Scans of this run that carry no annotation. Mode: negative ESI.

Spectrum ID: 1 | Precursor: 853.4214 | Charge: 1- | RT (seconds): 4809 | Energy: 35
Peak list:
547.208: 17
679.377: 16
717.937: 28
718.645: 32
720.234: 37
736.550: 100
738.550: 15
748.434: 25
750.359: 28
762.102: 23
764.414: 79
774.482: 18
776.445: 38
790.334: 18
791.816: 35
794.469: 67
808.350: 92
810.668: 15
818.413: 75
825.731: 27
836.024: 94
836.626: 61
$$$$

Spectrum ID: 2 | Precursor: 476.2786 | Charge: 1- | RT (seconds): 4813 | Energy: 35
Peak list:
196.034: 2
279.243: 100
$$$$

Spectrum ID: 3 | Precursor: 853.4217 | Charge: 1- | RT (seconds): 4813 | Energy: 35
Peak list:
478.245: 14
516.351: 8
572.551: 7
718.429: 12
736.289: 32
738.491: 23
750.486: 22
754.434: 9
764.418: 38
767.274: 11
773.789: 8
774.636: 15
776.552: 44
782.835: 7
790.325: 16
792.212: 23
794.550: 56
795.855: 13
808.369: 22
810.337: 38
818.360: 16
836.271: 100
$$$$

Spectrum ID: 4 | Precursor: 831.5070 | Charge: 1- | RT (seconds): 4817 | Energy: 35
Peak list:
240.919: 34
255.277: 46
297.046: 17
391.419: 50
409.382: 3
413.237: 6
485.864: 1
531.353: 2
551.708: 1
553.394: 100
568.572: 3
569.211: 2
571.297: 26
575.325: 20
577.446: 1
683.447: 2
687.268: 2
743.983: 2
770.648: 63
771.474: 56
800.371: 4
813.422: 5
$$$$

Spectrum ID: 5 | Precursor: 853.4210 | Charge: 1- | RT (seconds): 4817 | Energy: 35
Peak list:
460.451: 10
523.992: 9
559.868: 9
621.438: 21
668.193: 14
679.766: 8
680.482: 22
722.518: 8
735.260: 13
736.458: 56
738.678: 11
750.503: 10
764.465: 100
774.374: 10
776.900: 10
792.306: 30
794.270: 35
795.626: 10
808.241: 56
814.342: 9
816.265: 12
836.330: 66
$$$$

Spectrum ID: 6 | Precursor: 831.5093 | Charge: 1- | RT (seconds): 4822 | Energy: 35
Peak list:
241.160: 13
255.286: 66
259.078: 2
277.262: 15
297.125: 21
391.323: 28
409.262: 4
413.331: 14
415.119: 2
499.914: 4
552.664: 7
553.490: 100
571.354: 22
575.208: 26
577.311: 2
593.172: 5
746.669: 3
769.398: 4
770.580: 37
771.593: 65
775.094: 2
814.259: 2
$$$$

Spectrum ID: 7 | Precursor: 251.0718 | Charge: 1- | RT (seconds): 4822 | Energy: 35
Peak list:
89.087: 5
109.143: 6
136.974: 14
149.067: 13
151.028: 9
168.001: 5
174.120: 8
179.125: 4
184.977: 17
187.074: 5
189.068: 4
191.047: 10
193.212: 7
194.146: 27
207.760: 100
209.247: 16
215.162: 4
221.194: 6
223.061: 60
231.128: 14
233.207: 34
235.127: 12
$$$$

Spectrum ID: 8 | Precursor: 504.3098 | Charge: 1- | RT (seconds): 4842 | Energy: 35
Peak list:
242.222: 2
279.272: 100
$$$$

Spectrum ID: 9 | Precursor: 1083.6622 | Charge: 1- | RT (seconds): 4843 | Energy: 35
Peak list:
505.270: 12
564.172: 100
774.308: 13
1056.439: 64
1065.052: 30
$$$$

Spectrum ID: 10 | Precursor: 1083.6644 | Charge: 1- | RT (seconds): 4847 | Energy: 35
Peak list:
461.349: 35
563.205: 45
563.953: 28
670.960: 33
831.777: 52
889.220: 47
958.792: 28
1065.563: 100
$$$$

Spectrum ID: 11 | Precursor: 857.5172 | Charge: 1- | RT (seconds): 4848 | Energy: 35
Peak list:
241.056: 7
242.258: 1
259.051: 2
277.032: 2
279.311: 60
296.954: 8
413.369: 3
415.148: 51
501.486: 1
548.331: 2
576.023: 1
577.370: 100
579.433: 1
595.434: 16
679.372: 1
779.552: 1
811.370: 2
813.197: 2
$$$$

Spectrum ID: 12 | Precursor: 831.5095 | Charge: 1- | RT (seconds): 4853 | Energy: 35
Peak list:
241.132: 15
255.233: 70
259.045: 7
277.347: 25
297.022: 15
315.238: 4
391.355: 47
409.273: 4
431.007: 6
551.280: 5
553.402: 100
569.545: 3
571.557: 27
575.394: 25
593.334: 3
700.455: 3
733.686: 2
770.010: 15
770.619: 86
771.549: 70
788.654: 4
813.467: 3
$$$$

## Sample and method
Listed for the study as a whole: Petroselinum crispum, blank sample
Mass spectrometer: LTQ-FT (Thermo Fisher Scientific)
Sample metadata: tissue: shoot; treatment: greenhouse grown, 34S labeled; cultivar: Paramount
Dataset: LC-MS analysis of parsley
